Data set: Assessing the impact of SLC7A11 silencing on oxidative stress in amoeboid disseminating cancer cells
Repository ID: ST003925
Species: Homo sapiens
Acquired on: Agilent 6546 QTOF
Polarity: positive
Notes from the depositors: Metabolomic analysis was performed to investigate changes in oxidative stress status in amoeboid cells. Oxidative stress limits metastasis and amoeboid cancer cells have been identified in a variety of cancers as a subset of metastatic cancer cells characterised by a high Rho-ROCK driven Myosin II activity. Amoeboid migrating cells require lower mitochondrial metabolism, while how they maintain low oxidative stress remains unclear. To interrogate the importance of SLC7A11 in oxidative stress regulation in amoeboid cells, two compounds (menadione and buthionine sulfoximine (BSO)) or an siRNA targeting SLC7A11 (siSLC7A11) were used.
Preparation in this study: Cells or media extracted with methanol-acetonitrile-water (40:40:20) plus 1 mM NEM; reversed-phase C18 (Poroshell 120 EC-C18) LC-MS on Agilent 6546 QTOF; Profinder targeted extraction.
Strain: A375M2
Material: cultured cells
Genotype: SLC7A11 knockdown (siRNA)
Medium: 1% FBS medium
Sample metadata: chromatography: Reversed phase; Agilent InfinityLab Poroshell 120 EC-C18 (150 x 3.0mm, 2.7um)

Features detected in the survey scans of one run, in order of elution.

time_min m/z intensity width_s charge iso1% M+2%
7.06 199.070 7.3e3 10 - - -
7.06 470.055 5.4e3 5 - - -
7.06 705.957 5.3e3 6 - - -
7.06 492.040 5.2e3 5 - - -
7.07 418.878 8.2e3 97 - - -
7.09 182.057 1.2e4 8 - - -
7.09 316.113 7.3e3 10 - - -
7.09 229.117 5.9e3 18 - - -
7.09 389.975 5.2e3 20 - - -
7.11 109.004 2.2e4 8 - - -
7.11 339.201 9.2e3 11 1 22 -
7.12 109.063 2.2e4 5 - - -
7.12 465.316 1.7e4 6 1 36 -
7.12 303.105 1.2e4 5 - - -
7.12 250.092 1.0e4 5 - - -
7.12 258.115 9.4e3 23 - - -
7.12 194.117 7.0e3 7 - - -
7.12 298.096 5.7e3 9 - - -
7.12 366.077 4.8e3 14 - - -
7.14 110.071 2.1e4 5 - - -
7.14 193.096 2.1e4 20 - - -
7.14 239.101 1.7e4 18 1 19 -
7.14 214.927 1.6e4 27 - - -
7.14 249.133 9.7e3 10 - - -
7.14 162.065 7.5e3 5 - - -
7.16 328.197 9.3e3 9 - - -
7.16 634.985 7.5e3 18 - - -
7.17 183.112 1.6e4 14 1 18 -
7.17 311.152 1.5e4 6 - - -
7.17 152.056 5.6e3 10 - - -
7.17 656.970 5.6e3 9 - - -
7.19 459.022 2.2e4 17 1 20 -
7.19 155.081 1.5e4 22 - - -
7.19 289.076 1.3e4 21 1 23 -
7.19 481.003 9.4e3 9 - - -
7.19 239.033 6.1e3 20 - - -
7.19 656.963 5.8e3 12 - - -
7.19 285.037 4.8e3 12 - - -
7.21 396.894 1.2e4 92 - - -
7.21 157.096 9.3e3 15 - - -
7.21 256.165 5.4e3 15 - - -
7.24 247.084 1.4e4 11 - - -
7.24 374.911 1.1e4 4 - - -
7.24 460.983 9.3e3 8 - - -
7.24 285.021 6.7e3 8 - - -
7.24 139.086 5.2e3 21 - - -
7.26 142.086 2.1e4 17 - - -
7.26 455.027 1.5e4 17 1 19 -
7.26 279.071 1.4e4 17 1 22 -
7.26 311.053 1.1e4 7 - - -
7.26 662.980 9.8e3 7 - - -
7.26 232.043 8.3e3 9 - - -
7.26 477.008 7.8e3 17 - - -
7.26 493.031 7.5e3 7 - - -
7.26 125.070 5.9e3 16 - - -
7.27 487.017 2.5e4 8 1 18 -
7.27 209.100 2.0e4 10 - - -
7.27 169.133 1.4e4 18 - - -
7.27 317.070 1.3e4 8 - - -
7.27 630.989 6.0e3 17 - - -
7.27 122.059 6.0e3 17 - - -
7.27 535.197 5.0e3 6 - - -
7.29 295.125 2.0e4 8 1 17 -
7.29 153.101 1.3e4 17 - - -
7.29 108.044 7.0e3 8 - - -
7.29 299.120 6.1e3 7 - - -
7.29 198.962 6.0e3 104 - - -
7.29 401.212 5.2e3 23 - - -
7.29 194.102 4.9e3 14 - - -
7.31 186.075 7.7e3 8 - - -
7.31 227.136 7.2e3 6 - - -
7.34 454.179 8.8e3 7 - - -
7.34 318.964 7.0e3 19 - - -
7.36 217.117 5.2e3 8 - - -
7.37 110.033 5.6e3 19 - - -
7.37 481.003 5.3e3 6 - - -
7.39 109.004 2.3e4 7 - - -
7.39 127.060 1.6e4 25 - - -
7.39 159.064 7.0e3 6 - - -
7.41 262.163 9.7e3 13 - - -
7.41 291.037 9.5e3 10 - - -
7.42 460.983 1.3e4 9 - - -
7.42 285.020 9.4e3 7 - - -
7.42 482.964 6.6e3 7 - - -
7.42 197.989 6.6e3 6 - - -
7.44 374.915 1.1e4 22 - - -
7.44 186.058 7.9e3 8 - - -
7.44 376.146 7.4e3 6 - - -
7.44 524.963 7.0e3 9 - - -
7.44 296.120 6.8e3 6 - - -
7.44 700.928 5.0e3 7 - - -
7.46 110.059 1.9e4 7 - - -
7.46 311.054 1.8e4 6 - - -
7.46 317.070 1.7e4 6 1 16 -
7.46 508.997 1.2e4 7 1 20 -
7.46 662.979 1.2e4 7 - - -
7.46 330.128 9.1e3 13 1 31 -
7.46 471.040 7.0e3 7 - - -
7.46 493.031 6.3e3 6 - - -
7.46 684.959 5.8e3 7 - - -
7.46 322.135 5.2e3 5 - - -
7.46 352.110 5.1e3 11 - - -
7.47 256.113 5.1e3 16 - - -
7.49 109.942 8.7e3 52 - - -
7.49 122.080 5.3e3 15 - - -
7.51 273.029 1.4e4 11 - - -
7.51 127.072 6.5e3 32 - - -
7.52 253.115 1.9e4 7 1 13 -
7.52 190.025 6.0e3 11 - - -
7.54 236.087 7.9e3 10 - - -
7.54 470.965 5.0e3 7 - - -
7.56 160.075 2.1e4 6 - - -
7.56 206.047 7.2e3 8 - - -
7.56 153.995 4.8e3 10 - - -
7.57 122.096 2.2e4 7 1 10 -
7.57 448.984 1.2e4 9 - - -
7.59 200.138 5.5e3 9 - - -
7.61 169.096 1.0e4 14 - - -
7.61 243.132 6.8e3 7 - - -
7.61 286.174 6.5e3 8 - - -
7.62 273.143 2.0e4 6 1 13 -
7.62 214.927 1.8e4 41 - - -
7.62 227.137 1.4e4 6 - - -
7.62 227.112 1.0e4 7 - - -
7.62 247.127 6.6e3 4 - - -
7.62 118.086 4.9e3 8 - - -
7.64 282.892 7.1e3 65 - - -
7.64 410.816 6.9e3 26 - - -
7.64 414.839 6.7e3 53 - - -
7.66 146.972 8.2e3 6 - - -
7.66 304.886 6.9e3 22 - - -
7.66 176.979 6.0e3 48 - - -
7.66 278.905 5.6e3 44 - - -
7.66 485.356 5.5e3 14 1 45 -
7.67 298.869 1.5e4 68 - - -
7.67 117.931 1.3e4 42 - - -
7.67 126.936 1.1e4 39 - - -
7.67 104.950 5.4e3 7 - - -
7.67 642.736 5.0e3 49 - - -
7.69 196.916 1.3e4 102 - - -
7.69 450.809 8.4e3 34 - - -
7.69 118.947 8.2e3 24 - - -
7.69 626.769 7.2e3 25 - - -
7.69 202.179 4.9e3 22 - - -
7.69 648.752 4.8e3 34 - - -
7.71 397.206 6.7e3 13 - - -
7.71 264.897 5.5e3 19 - - -
7.72 491.122 1.8e4 5 - - -
7.72 374.904 1.4e4 50 - - -
7.72 239.966 1.1e4 69 1 25 -
7.72 218.053 1.0e4 6 - - -
7.72 259.061 9.1e3 6 - - -
7.72 118.927 7.7e3 52 - - -
7.72 197.924 6.3e3 9 - - -
7.72 233.890 5.8e3 12 - - -
7.74 246.933 1.4e4 54 - - -
7.74 296.128 6.4e3 5 - - -
7.74 198.073 5.9e3 10 - - -
7.76 492.973 5.1e3 9 - - -
7.77 477.007 9.6e3 13 - - -
7.77 325.069 6.1e3 14 - - -
7.81 258.881 7.8e3 24 - - -
7.82 302.891 8.7e3 44 - - -
7.82 325.185 7.7e3 9 1 36 -
7.82 397.276 5.6e3 6 - - -
7.86 167.081 1.9e4 14 1 13 -
7.86 153.101 7.6e3 14 - - -
7.86 418.879 6.5e3 12 - - -
7.86 168.065 4.9e3 13 - - -
7.87 196.124 1.7e4 14 - - -
7.87 401.976 1.6e4 13 1 18 -
7.87 188.067 1.5e4 11 - - -
7.87 210.049 1.4e4 13 - - -
7.87 165.030 1.2e4 12 - - -
7.87 204.032 1.0e4 4 - - -
7.87 364.018 8.8e3 13 - - -
7.87 423.959 7.8e3 12 - - -
7.87 104.049 6.3e3 13 - - -
7.87 555.958 6.0e3 11 - - -
7.87 109.004 5.4e3 10 - - -
7.87 117.057 5.4e3 14 - - -
7.89 142.085 2.5e4 14 1 12 -
7.89 285.081 2.4e4 13 1 17 -
7.89 455.027 2.1e4 13 1 18 -
7.89 169.133 1.9e4 13 - - -
7.89 503.208 1.3e4 7 1 23 -
7.89 279.070 8.8e3 4 - - -
7.89 417.942 6.9e3 11 - - -
7.89 369.110 6.9e3 5 - - -
7.89 630.990 6.8e3 13 - - -
7.89 234.060 6.7e3 11 - - -
7.89 266.111 6.5e3 12 - - -
7.89 577.939 5.4e3 8 - - -
7.89 106.064 4.9e3 12 - - -
7.92 465.162 7.0e3 10 - - -
7.92 148.075 5.4e3 12 - - -
7.94 494.179 5.1e3 10 - - -
7.96 449.222 8.3e3 10 1 25 -
7.96 485.356 7.5e3 5 - - -
7.96 200.091 6.5e3 14 - - -
